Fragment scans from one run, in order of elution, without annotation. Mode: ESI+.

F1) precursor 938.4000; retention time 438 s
# ProductMz  Height [%]
920.0513  100
919.1205  64
897.5383  55
901.8633  55
893.6935  32
764.1790  31
904.8927  26
712.5719  25
849.3208  25
755.3053  20
856.2885  19
564.9079  19
495.3264  19
609.4184  18
876.4039  15
892.0414  13
915.8116  13
479.8969  13
503.2307  13
795.2541  13
838.1606  13
634.8136  12
552.2127  12
734.2495  12
773.1783  12
476.0792  11
434.7710  11
902.4843  11
911.2642  10
884.1830  10
788.4189  9
377.2278  9
582.2215  9
908.2174  9
928.6547  9
443.2192  8

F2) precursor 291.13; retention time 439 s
# ProductMz  Height [%]
273.0915  100
272.2556  17
247.1272  14
245.1052  12
274.0658  8
246.0594  7
231.2063  5
263.0511  5
255.0406  4
229.1450  4
259.0554  4
232.0522  3
218.1592  3
230.1801  3
244.1908  3
248.0140  2
282.0804  2
216.1429  2
220.0298  2

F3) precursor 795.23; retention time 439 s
# ProductMz  Height [%]
777.2264  100
751.3058  27
758.9838  24
780.1855  22
719.0169  15
785.6334  15
740.9593  13
763.9769  13
776.5524  11
650.3680  11
714.5721  10
778.1569  10
760.1129  9
732.6943  9
723.4842  9
390.8644  7
715.2329  7
497.7473  7
656.7917  7
646.1660  7
352.0235  6
763.0837  6
522.3438  6
523.2007  6
718.2174  6
680.2869  5
611.1626  5
622.5421  5
628.6040  5
570.7591  5
645.3056  5
773.2210  4
247.0869  4
761.1677  4
299.3713  4
466.9074  4

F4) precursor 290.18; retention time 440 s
# ProductMz  Height [%]
272.1045  100
273.0533  27
244.1068  26
246.1644  21
252.1123  16
228.1714  12
254.1551  10
262.1391  9
230.1257  9
165.0495  7
271.2471  6
231.0765  6
245.0138  6
216.1289  5
234.2179  5
258.0634  4
248.0802  4
242.9327  4
247.1278  4
202.1209  4
232.1623  4
275.1985  4
226.9411  4
229.0510  4
125.9285  3
217.1924  3
205.9854  3
189.1057  3
254.8711  3
260.1049  3
204.1697  3
160.9270  3
261.1677  3
203.1232  3
226.1011  3
192.0621  3

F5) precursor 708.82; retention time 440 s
# ProductMz  Height [%]
690.2410  100
691.1628  94
673.2626  31
655.0834  20
664.0986  18
672.1970  18
689.6850  18
647.2775  14
665.3681  13
678.3699  12
619.2499  11
663.0242  8
692.2854  7
636.9627  7
620.3151  7
677.6114  6
654.2582  6
659.4751  6
633.2167  6
554.4235  5
629.2703  5
631.5117  5
674.2928  5
267.7403  5
579.3596  5
266.3217  4
458.5599  4
668.2075  4
546.9978  4
663.5532  4
476.2673  4
700.3050  4
647.8835  4
609.4248  4
558.9880  4
645.9923  4

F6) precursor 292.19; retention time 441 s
# ProductMz  Height [%]
274.1321  100
275.0835  20
246.0727  19
248.1737  11
264.1822  10
247.0505  9
256.0284  9
230.0848  8
232.1534  7
260.1429  5
233.1296  5
273.2538  4
282.9499  4
206.0135  4
250.0108  4
228.1712  3
191.9809  3
220.0462  3
218.1042  3
234.2137  3
191.0448  3
262.0315  3
261.1450  3
249.1677  3
205.2090  2
178.2002  2
162.1558  2
176.1518  2
188.1080  2
122.0715  2

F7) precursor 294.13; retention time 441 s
# ProductMz  Height [%]
276.1140  100
275.1391  36
248.1336  20
250.0787  18
277.0864  13
234.1763  13
230.1565  8
258.0788  7
266.0507  7
232.2055  7
194.0955  5
262.1061  5
249.1126  5
148.0298  5
236.1975  5
263.1325  5
165.0765  4
264.2349  4
231.1951  4
251.2309  4
247.1288  4
192.1540  4
233.1785  3
265.0886  3
190.0885  3
179.0149  3
219.0251  3
136.1139  3
235.1913  3
258.9730  3
208.0709  3
222.1760  2
216.0086  2
205.9917  2
202.1241  2
285.3507  2

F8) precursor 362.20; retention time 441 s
# ProductMz  Height [%]
344.1364  100
345.0117  40
318.0826  19
326.1963  13
316.1502  13
343.2254  12
326.9577  11
300.2075  11
317.1823  10
302.1342  7
319.2021  5
353.1366  5
334.0726  5
288.1283  4
290.0036  4
303.2967  4
299.0264  4
276.0571  3
330.2355  3
298.1558  3
244.0363  3
335.2350  3
301.1097  3
274.3019  3
258.1642  2
216.1187  2
331.2288  2
275.1804  2

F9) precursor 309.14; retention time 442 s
# ProductMz  Height [%]
265.1167  100
291.0742  89
290.1801  41
263.0943  16
292.0454  14
247.0995  10
262.2051  9
264.1539  9
273.0673  8
249.0392  7
248.1209  7
277.0684  6
244.1207  6
246.1342  5
245.1628  5
272.0618  4
281.1612  3
280.2751  3
164.0350  3
276.0478  3
232.9693  3
204.0381  3
234.1854  2
222.1374  2
266.1280  2
193.1075  2
231.1514  2
237.0730  2
232.1046  2
252.0666  2
191.0735  2

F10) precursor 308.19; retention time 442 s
# ProductMz  Height [%]
290.1142  100
291.0938  27
262.0939  20
264.1377  13
248.1070  11
289.2177  10
272.1166  8
244.1643  7
276.0846  6
280.1803  5
246.1394  5
247.0294  5
263.2104  4
236.1603  4
299.3278  4
273.0228  3
230.0212  3
178.0050  3
204.1929  3
234.1418  3
222.0738  3
249.1075  2
265.1709  2
207.1319  2
208.0747  2
192.1381  2
220.1549  2
271.1227  2
221.0148  2
254.0894  2
206.1664  2
250.3167  2

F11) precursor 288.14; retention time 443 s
# ProductMz  Height [%]
252.1803  100
270.1183  52
288.1411  24
234.0329  11
244.0815  9
271.0163  8
228.0715  7
242.1095  5
269.0435  4
260.3039  3
243.0840  3
245.1829  3
168.0838  3
256.1303  3
246.1733  2
273.1196  2
231.9705  2

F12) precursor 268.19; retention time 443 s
# ProductMz  Height [%]
250.0601  100
222.1273  18
232.1287  10
224.1240  10
208.1053  8
250.9939  7
206.1272  6
240.0739  5
226.0632  4
223.1886  4
204.0232  4
194.1359  4
236.2184  3
198.0410  3
195.9426  3
204.9732  3
211.9577  3
233.1709  2
221.1497  2
178.1281  2
238.2653  2

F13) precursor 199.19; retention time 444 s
# ProductMz  Height [%]
180.9977  100
171.0258  48
181.9824  29
153.0545  19
157.0503  13
139.0505  13
163.1105  10
154.0588  10
158.0683  9
135.0773  8
120.9390  8
100.0226  7
96.8804  7
137.0564  6
167.0880  5
80.9449  4
137.8996  4
98.0229  4
84.0020  4
128.9367  4
111.0749  4
140.1142  3
169.2144  3
170.1928  3
154.9840  3
168.1057  3
136.0718  3
94.9066  3
125.8556  3
68.9094  2
152.0199  2
124.8398  2
141.9704  2

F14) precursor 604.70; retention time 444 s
# ProductMz  Height [%]
586.2122  100
587.1154  77
568.0781  28
560.1865  24
569.0230  22
561.1722  18
559.1609  11
542.1945  11
543.2020  7
558.1668  7
524.3040  6
585.5876  5
587.9599  5
517.2361  4
572.2975  4
458.1575  4
533.2928  4
551.1543  4
363.3220  4
595.1788  3
550.2502  3
545.1776  3
583.0930  3
596.4072  3
477.0297  3
518.0304  3
544.2996  3
478.2238  3
456.1121  3
553.9388  3
588.4673  3
418.1137  3
528.1338  3
572.9921  3
318.7627  3
365.8038  3

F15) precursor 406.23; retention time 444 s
# ProductMz  Height [%]
388.1761  100
261.1171  38
389.0490  37
362.1624  20
360.1877  18
371.0157  11
370.1952  8
344.2236  7
374.0849  6
361.1597  5
346.2228  4
378.0895  4
334.1606  4
326.1902  4
363.1201  3
219.1633  3
342.0909  3
276.2091  3
347.1832  3
260.1905  3
277.0496  2
274.2589  2
332.0549  2
352.1711  2
306.2093  2
256.2457  2
375.0927  2
315.9282  2
376.0312  2

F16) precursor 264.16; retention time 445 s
# ProductMz  Height [%]
246.0621  100
218.1268  15
247.1144  13
220.0811  13
204.1741  11
163.9812  8
222.1458  7
178.0531  5
236.0745  5
232.1224  5
202.0791  4
228.2416  4
219.1044  4
190.0633  3
113.9315  3
234.1421  3
151.9712  3
208.1619  2
192.0940  2
205.0647  2
221.0005  2
232.9656  2
176.1210  2

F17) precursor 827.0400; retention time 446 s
# ProductMz  Height [%]
809.0812  100
808.1641  53
782.3043  37
783.1166  29
790.1365  19
663.2664  14
765.2236  12
794.3903  12
728.1492  12
466.7217  11
753.2682  11
755.2168  10
773.1158  10
727.6266  10
804.2679  10
764.6906  9
401.2002  9
268.0014  9
799.9113  8
639.1505  8
577.1089  8
442.3862  7
687.3800  7
763.2104  7
510.4679  7
520.8342  6
809.7827  6
631.1997  6
747.1657  6
785.3436  6
676.0062  6
659.4849  6
803.5089  6
604.2394  6
786.3071  5
585.0878  5

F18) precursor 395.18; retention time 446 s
# ProductMz  Height [%]
377.1622  100
378.1097  16
359.1227  15
349.0928  15
351.1043  12
363.1557  6
376.2764  6
333.1155  6
367.0885  5
360.1010  3
335.1917  3
350.0803  3
331.1930  3
386.2476  3
332.2246  3
305.1857  2
352.0244  2
307.0432  2
263.1013  2
323.2544  2
353.1313  2

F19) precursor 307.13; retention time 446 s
# ProductMz  Height [%]
289.1381  100
288.1122  37
245.1640  16
290.0753  16
263.1121  13
262.1026  12
261.1094  12
260.1202  9
271.0327  7
247.1110  6
246.0148  6
275.1761  6
276.2022  4
270.2148  4
264.1241  4
248.2534  4
234.1672  3
297.9799  3
243.1163  3
278.2039  3
220.1061  3
140.0126  3
277.0629  3
234.9352  3
205.1341  3
257.2798  2
218.1923  2
221.9852  2
243.9803  2
233.0000  2
279.0934  2
272.2386  2

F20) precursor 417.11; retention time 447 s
# ProductMz  Height [%]
399.1331  100
398.2224  35
371.2253  21
400.1280  20
373.1723  13
381.0314  10
242.9953  10
372.2174  9
355.1757  9
408.0478  7
380.2481  7
356.0381  6
370.2242  5
374.1888  5
382.0116  5
311.1797  4
385.0962  4
353.0804  4
386.1252  4
357.1538  3
157.0693  3
301.2061  3
208.0883  3
186.8839  3
389.1407  3
354.1254  3
307.9143  3
245.1205  3
255.1165  3
358.2910  3
335.1684  3
175.0452  3
206.1903  3
317.1429  2
217.1156  2
235.0245  2

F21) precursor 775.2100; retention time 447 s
# ProductMz  Height [%]
757.0377  100
739.0876  17
752.9090  12
721.6552  12
757.7583  11
731.3691  10
756.1817  8
703.0661  7
700.2157  6
695.2515  6
766.0497  6
753.7916  6
417.1316  6
585.0714  5
730.2087  5
751.8362  5
653.4543  5
728.4165  4
609.4390  4
662.5438  4
507.0880  4
298.2197  4
746.0658  4
739.9779  4
743.5190  4
613.2061  3
747.9510  3
681.1451  3
735.0158  3
477.9897  3
443.9651  3
648.0504  3
720.6344  3
537.3135  3
715.2545  3
453.1854  3

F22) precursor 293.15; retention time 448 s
# ProductMz  Height [%]
275.0887  100
274.0858  16
247.1319  15
147.0358  12
249.2141  11
276.0307  10
248.1320  8
261.1326  7
233.1614  6
283.9232  6
231.1467  5
257.1845  5
229.1019  5
191.0751  4
215.1183  4
265.1707  4
246.2429  4
232.1436  4
250.2641  4
262.9150  3
193.1426  3
205.0092  3
262.0673  3
245.1871  2
216.0149  2
235.1279  2
221.0864  2
227.1234  2
132.9891  2
230.0061  2

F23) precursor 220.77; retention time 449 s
# ProductMz  Height [%]
202.1724  100
203.0846  24

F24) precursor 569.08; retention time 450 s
# ProductMz  Height [%]
551.1008  100
550.1542  69
552.0179  23
533.0777  18
525.1905  18
523.0111  15
560.3222  15
515.3829  10
531.9859  9
534.1413  8
526.2904  7
524.1873  7
471.1959  6
508.2911  6
507.2167  6
506.2126  5
505.2489  5
537.2495  4
541.1688  4
469.1286  4
559.3993  4
412.2907  4
522.2182  3
479.0771  3
546.4824  3
488.1724  3
538.1539  3
504.2768  3
527.1007  3
514.2017  3
388.9019  3
519.1678  3
540.1404  3
556.8820  3
509.2060  3
387.1180  2

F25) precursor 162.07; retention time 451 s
# ProductMz  Height [%]
119.8794  100
118.8736  41
137.8952  7
143.9656  5
136.9863  3

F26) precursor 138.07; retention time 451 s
# ProductMz  Height [%]
119.9748  100
95.9731  81
109.9172  67
120.9716  37
96.8975  21
111.0182  17
109.0328  13
68.9315  11
93.9523  5
67.0221  4
94.9158  3
123.0022  3

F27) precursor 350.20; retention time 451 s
# ProductMz  Height [%]
332.1718  100
333.0086  20
306.1712  11
314.1886  8
304.1298  8
291.0223  8
288.2235  7
290.1188  6
305.2620  5
315.0053  5
285.0768  4
331.1395  4
322.2041  4
318.1078  3
292.1642  3
286.1978  3
341.0212  2
307.2245  2
289.1825  2
270.2056  2

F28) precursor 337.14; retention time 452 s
# ProductMz  Height [%]
319.1098  100
318.2144  18
291.1314  17
320.0611  13
293.1257  13
301.1295  9
277.1712  7
275.1707  7
305.1448  7
276.0806  6
290.0909  6
309.1896  5
291.9915  4
249.0908  4
273.1366  3
263.1607  3
274.1312  3
247.2765  2
295.1780  2
301.9945  2
191.0801  2
259.2708  2
251.2873  2
227.2335  2
248.2707  2
307.2083  2
300.1047  2
261.1565  2

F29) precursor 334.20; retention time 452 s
# ProductMz  Height [%]
316.1284  100
334.2021  77
236.1279  64
288.1740  23
254.1436  19
317.0476  19
290.1308  17
274.2182  10
289.0074  8
272.1892  7
302.0669  6
298.0888  5
306.1195  5
234.2295  5
260.0650  4
245.9994  4
299.1294  4
176.1463  4
315.1706  4
262.0691  3
270.1831  3
261.1311  3
216.0554  2
230.2570  2
276.1959  2
229.1350  2
304.1454  2

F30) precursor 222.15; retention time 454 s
# ProductMz  Height [%]
204.1309  100
149.9991  21
205.0368  15
175.9497  14
194.1960  14
178.0319  10
107.9611  9
161.9890  8
203.1053  7
179.0283  6
177.0752  6
180.0069  6
207.1781  5
152.0408  4
163.0241  4
163.9988  4
190.1811  3
147.9974  3
160.0957  2
199.1872  2
150.8394  2
187.0265  2
159.0148  2
181.0127  2

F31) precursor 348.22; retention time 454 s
# ProductMz  Height [%]
330.1261  100
331.0876  36
304.1567  24
302.0987  16
312.1347  14
286.1172  9
288.1010  8
313.1231  7
316.1963  6
303.0866  5
276.1307  5
274.1640  5
284.0799  4
319.1622  4
287.1251  4
260.1619  4
318.1425  4
305.1653  3
320.2372  3
248.1373  3
289.0341  3
285.1506  3
317.2615  3
218.1851  2
268.1893  2
244.1045  2
292.1469  2
270.0366  2
234.0446  2

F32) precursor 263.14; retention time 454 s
# ProductMz  Height [%]
245.0579  100
246.0193  18
235.0812  14
217.1592  13
219.1043  13
233.0770  12
115.9595  7
221.0090  7
244.1516  7
218.1813  5
203.9935  5
227.0038  4
189.9947  4
203.1842  4
232.1388  4
220.1875  4
233.9651  4
201.0706  4
230.9340  4
254.1526  3
216.1356  3
191.1165  2
177.1687  2
120.0660  2
215.1885  2

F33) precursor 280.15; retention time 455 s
# ProductMz  Height [%]
262.0652  100
236.0866  18
234.1368  17
163.9875  17
182.0949  13
252.0244  13
163.0532  12
244.0730  12
248.0821  10
263.1420  9
220.0592  8
181.0738  7
238.0554  7
235.0787  5
221.0449  5
192.0613  5
261.2416  4
218.1617  4
216.1375  3
206.0818  3
210.0780  3
193.9685  3
178.1025  3
245.1272  3
222.1049  3
237.0905  2
180.0207  2

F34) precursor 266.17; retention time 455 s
# ProductMz  Height [%]
178.1275  100
248.1317  57
220.0234  14
222.0942  8
206.0312  6
230.1651  6
234.0173  5
206.9533  3
249.1045  3
224.2079  3
204.1378  3
238.0826  2
256.7454  2
231.1582  2

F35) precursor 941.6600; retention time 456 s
# ProductMz  Height [%]
923.1770  100
919.6908  33
688.1553  33
905.1566  30
897.2591  28
815.2919  28
749.1755  24
784.2922  24
581.3204  22
849.2006  21
835.2237  21
779.0939  21
861.3200  19
905.6947  16
879.2523  15
653.1892  14
511.1387  14
659.9896  13
712.6745  13
856.4235  13
777.0551  13
807.2689  13
842.8929  12
887.2655  12
423.3310  11
923.7300  11
837.1764  11
682.0793  10
910.2133  10
338.3674  10
721.2662  9
713.4645  9
306.0510  9
751.4236  9
501.4627  9
738.9324  8

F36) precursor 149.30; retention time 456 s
# ProductMz  Height [%]
120.9323  100
130.9854  76
106.9060  52
108.0942  48
122.0537  28
134.1021  21
132.0126  20
72.9295  17
92.9286  11
100.9343  7
119.8926  7
105.9529  6
100.1149  5
116.9993  4
129.0501  4
103.1167  3
67.0386  3
112.8705  2

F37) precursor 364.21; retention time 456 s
# ProductMz  Height [%]
346.1268  100
347.1123  33
345.1943  28
318.2264  16
319.0957  16
320.1852  16
302.2200  10
328.0527  9
329.0073  8
304.1641  7
300.2564  7
332.1502  6
303.1776  5
336.1009  5
290.1200  4
355.3947  4
305.0476  4
321.1302  3
306.0831  3
301.2296  3
333.1155  3
276.0782  3
286.2062  3
317.1660  3
289.1599  3
261.2089  3
275.0168  2
274.1026  2
322.2829  2

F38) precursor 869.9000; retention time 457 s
# ProductMz  Height [%]
851.3848  100
850.8745  67
852.1689  49
833.3011  42
825.0040  25
639.2516  19
781.5458  18
829.3031  18
807.3226  18
825.8352  16
803.7847  16
816.1014  14
620.0854  13
837.1227  12
815.2909  12
634.8736  11
736.5652  11
695.8269  11
754.1172  10
723.9859  10
834.2316  10
846.5955  9
840.0583  8
821.1246  8
364.1140  8
725.7480  8
852.9029  8
860.3693  7
766.4750  7
549.1310  7
693.5463  7
458.0535  7
611.4702  7
696.3842  7
518.1356  6
730.2682  6

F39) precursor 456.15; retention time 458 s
# ProductMz  Height [%]
438.1826  100
437.2123  41
439.1508  20
420.1367  17
412.1859  14
411.1542  11
394.2589  10
410.0864  9
420.9995  8
419.1431  7
395.2158  6
393.0975  6
424.0175  5
426.2674  4
446.3764  4
367.1922  4
413.2083  3
391.6525  3
402.0787  3
425.6810  3
392.1805  3
396.2779  3
397.1953  3
339.1581  3
409.1980  3
328.1433  3
236.1825  3
374.2338  2
324.1452  2
350.3300  2
344.0054  2
352.2380  2
447.1635  2
403.1340  2
428.2130  2
351.1467  2

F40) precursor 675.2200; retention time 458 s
# ProductMz  Height [%]
657.0382  100
656.3054  40
658.3753  14
631.1466  14
639.1142  14
657.7697  14
621.5283  12
613.3602  11
630.1036  9
593.2648  8
632.0614  6
585.0936  5
612.2763  5
603.1783  5
654.9099  5
629.2203  5
544.3389  5
590.3154  4
624.8591  4
540.3646  4
595.4146  4
642.7736  4
628.2972  4
514.1556  4
653.5317  4
638.3354  3
599.2749  3
587.1329  3
651.9255  3
412.3154  3
274.1883  3
307.0950  3
380.3330  3
643.9553  3
293.0822  3
543.2650  3

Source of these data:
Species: Spheciospongia vesparium
MS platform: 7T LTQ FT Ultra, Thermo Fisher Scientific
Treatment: inhalant reef water
Material: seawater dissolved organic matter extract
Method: reverse phase LC, positive ESI, FT-ICR
Setting: near-shore hard bottom reef
Project: MetaboLights MTBLS281 - GNPS Sponge exhalent seawater contains a unique chemical profile of dissolved organic matter
